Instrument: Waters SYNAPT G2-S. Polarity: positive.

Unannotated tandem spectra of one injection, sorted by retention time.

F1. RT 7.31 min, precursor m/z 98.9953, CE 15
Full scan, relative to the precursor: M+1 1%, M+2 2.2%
mz | Relative intensity [%]
94.529 | 100
82.603 | 55

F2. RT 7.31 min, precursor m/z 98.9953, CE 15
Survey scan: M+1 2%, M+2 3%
mz | Relative intensity [%]
82.946 | 100
75.046 | 35
94.945 | 34
69.919 | 27
85.065 | 23
88.982 | 22

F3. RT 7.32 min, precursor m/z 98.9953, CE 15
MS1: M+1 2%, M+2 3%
mz | Relative intensity [%]
94.981 | 100
76.597 | 68

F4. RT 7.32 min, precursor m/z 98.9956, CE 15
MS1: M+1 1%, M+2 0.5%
mz | Relative intensity [%]
71.953 | 100
71.968 | 98
84.036 | 94
84.899 | 81
81.927 | 80
52.057 | 75

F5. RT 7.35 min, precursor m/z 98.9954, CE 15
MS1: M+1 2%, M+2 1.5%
mz | Relative intensity [%]
65.060 | 100
83.035 | 18
57.935 | 12
76.000 | 12

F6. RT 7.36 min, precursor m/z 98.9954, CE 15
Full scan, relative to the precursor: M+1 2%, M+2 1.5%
mz | Relative intensity [%]
82.150 | 100
96.844 | 89
57.938 | 74

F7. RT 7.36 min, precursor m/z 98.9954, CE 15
mz | Relative intensity [%]
81.087 | 100
74.987 | 91
77.911 | 85
96.920 | 72
81.114 | 51
59.072 | 48
59.006 | 47
88.106 | 44
54.985 | 38
70.071 | 24

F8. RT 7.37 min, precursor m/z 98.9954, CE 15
mz | Relative intensity [%]
67.825 | 100

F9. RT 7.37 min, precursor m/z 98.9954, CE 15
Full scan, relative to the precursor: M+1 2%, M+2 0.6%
mz | Relative intensity [%]
57.981 | 100
77.112 | 82
54.034 | 52
94.018 | 44
69.970 | 25

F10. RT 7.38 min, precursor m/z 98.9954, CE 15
mz | Relative intensity [%]
71.031 | 100
92.018 | 59
88.991 | 55
70.037 | 50

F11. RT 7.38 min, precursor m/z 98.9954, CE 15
mz | Relative intensity [%]
73.163 | 100
72.066 | 98
72.391 | 39
62.992 | 30

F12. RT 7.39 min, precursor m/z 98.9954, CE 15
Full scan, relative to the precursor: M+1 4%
mz | Relative intensity [%]
62.995 | 100
93.052 | 32
88.045 | 29

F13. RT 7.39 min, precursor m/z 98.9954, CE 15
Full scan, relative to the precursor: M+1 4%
mz | Relative intensity [%]
66.914 | 100
59.356 | 82
93.054 | 82

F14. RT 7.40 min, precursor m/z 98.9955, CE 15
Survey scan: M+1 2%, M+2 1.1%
mz | Relative intensity [%]
91.935 | 100
77.045 | 55
70.014 | 52
56.074 | 39
93.125 | 34

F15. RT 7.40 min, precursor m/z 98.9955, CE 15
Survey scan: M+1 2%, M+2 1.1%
mz | Relative intensity [%]
67.658 | 100
57.732 | 33
57.535 | 23

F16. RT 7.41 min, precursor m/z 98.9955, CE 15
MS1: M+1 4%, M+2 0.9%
mz | Relative intensity [%]
66.958 | 100
54.075 | 70
58.940 | 66
73.062 | 30
65.968 | 26
72.046 | 14

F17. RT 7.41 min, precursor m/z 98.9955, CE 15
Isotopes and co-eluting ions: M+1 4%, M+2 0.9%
mz | Relative intensity [%]
88.269 | 100
95.555 | 73
88.231 | 60

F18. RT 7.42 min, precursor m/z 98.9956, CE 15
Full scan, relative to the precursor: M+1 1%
mz | Relative intensity [%]
87.382 | 100
80.651 | 66
74.466 | 47
64.427 | 45
77.636 | 39
53.321 | 34
85.343 | 31
65.788 | 29
77.340 | 29
95.363 | 29

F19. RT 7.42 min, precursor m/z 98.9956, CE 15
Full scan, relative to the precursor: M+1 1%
mz | Relative intensity [%]
57.701 | 100
86.078 | 88
67.698 | 56

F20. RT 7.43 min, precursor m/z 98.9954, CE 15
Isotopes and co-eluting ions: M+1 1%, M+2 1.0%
mz | Relative intensity [%]
79.197 | 100
92.445 | 31
83.840 | 29
82.848 | 28
61.842 | 27
59.553 | 23
56.687 | 22
58.352 | 21
96.569 | 18
66.422 | 17

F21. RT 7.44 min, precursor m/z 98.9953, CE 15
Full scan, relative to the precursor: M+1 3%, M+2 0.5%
mz | Relative intensity [%]
89.602 | 100
50.377 | 47
51.881 | 36
95.163 | 35
72.733 | 28
60.156 | 23
62.565 | 22
63.427 | 20
53.752 | 18
63.629 | 14

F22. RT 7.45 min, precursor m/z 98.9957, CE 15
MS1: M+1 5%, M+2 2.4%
mz | Relative intensity [%]
65.945 | 100
68.100 | 17
77.953 | 16
67.907 | 13

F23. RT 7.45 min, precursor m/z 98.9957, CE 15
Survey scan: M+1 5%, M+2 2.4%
mz | Relative intensity [%]
56.370 | 100
94.210 | 79

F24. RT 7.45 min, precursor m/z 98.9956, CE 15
mz | Relative intensity [%]
87.941 | 100
82.958 | 68
94.956 | 65
69.989 | 56
53.047 | 56
63.019 | 53
57.997 | 46
87.071 | 46
78.913 | 31
91.901 | 29

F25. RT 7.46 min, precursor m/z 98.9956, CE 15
mz | Relative intensity [%]
86.534 | 100

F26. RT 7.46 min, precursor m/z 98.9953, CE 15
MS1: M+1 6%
mz | Relative intensity [%]
74.080 | 100
50.992 | 61
65.094 | 51
94.939 | 45
56.966 | 39
95.092 | 23
57.952 | 14

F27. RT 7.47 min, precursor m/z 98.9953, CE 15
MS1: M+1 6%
mz | Relative intensity [%]
51.050 | 100

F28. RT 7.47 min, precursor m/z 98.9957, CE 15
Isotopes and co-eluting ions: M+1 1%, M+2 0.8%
mz | Relative intensity [%]
72.963 | 100
96.978 | 72
94.005 | 48
63.935 | 43
68.900 | 39
62.075 | 38
84.962 | 34
69.961 | 30

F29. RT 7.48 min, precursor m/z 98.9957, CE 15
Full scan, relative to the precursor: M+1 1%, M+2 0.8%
mz | Relative intensity [%]
92.788 | 100
60.850 | 91
64.470 | 91
84.085 | 68
79.540 | 44

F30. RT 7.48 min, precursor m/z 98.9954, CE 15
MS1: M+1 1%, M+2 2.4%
mz | Relative intensity [%]
91.019 | 100
71.926 | 67
54.926 | 56
63.992 | 40
63.977 | 31
57.017 | 25
83.896 | 25
66.008 | 24
92.005 | 17
